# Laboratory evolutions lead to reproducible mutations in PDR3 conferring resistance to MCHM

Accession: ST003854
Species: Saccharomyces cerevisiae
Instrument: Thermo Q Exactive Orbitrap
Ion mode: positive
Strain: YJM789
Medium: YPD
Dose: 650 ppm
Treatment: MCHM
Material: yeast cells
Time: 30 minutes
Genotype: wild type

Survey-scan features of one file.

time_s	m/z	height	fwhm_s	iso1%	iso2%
21	711.393	3.1e5	16	31	-
21	471.221	2.9e5	7	-	-
21	102.056	2.6e5	4	-	-
21	381.189	1.7e5	9	-	-
21	441.210	1.7e5	7	-	-
21	322.138	1.4e5	6	-	-
21	357.152	1.4e5	5	-	-
21	383.204	1.4e5	26	-	-
21	467.262	1.3e5	9	-	-
21	272.259	1.3e5	17	-	-
21	358.368	1.2e5	16	-	-
21	190.958	1.2e5	33	-	-
21	254.111	1.2e5	11	-	-
21	314.342	1.1e5	12	-	-
21	120.066	1.1e5	6	-	-
21	380.180	1.1e5	4	-	-
21	423.199	9.6e4	4	-	-
21	244.227	9.5e4	10	-	-
21	473.237	9.0e4	4	-	-
21	127.051	8.8e4	8	-	-
21	457.205	8.3e4	5	-	-
21	416.215	8.2e4	8	-	-
21	369.429	7.3e4	8	-	-
22	185.092	1.8e6	3	-	-
22	162.076	7.0e5	5	-	-
22	190.071	4.0e5	9	-	-
22	285.335	1.7e5	40	-	-
22	187.108	1.3e5	3	-	-
22	246.243	1.2e5	18	-	-
22	296.244	9.6e4	26	-	-
22	519.372	6.8e4	10	-	-
22	146.060	1.8e6	6	11	12
22	228.135	8.1e5	6	-	-
22	217.119	4.7e5	7	-	-
22	213.087	3.5e5	7	-	-
22	133.061	2.8e5	6	-	-
22	236.096	1.2e5	5	-	-
22	203.103	1.2e5	8	-	-
22	169.058	1.2e5	4	-	-
23	147.077	7.1e5	6	-	-
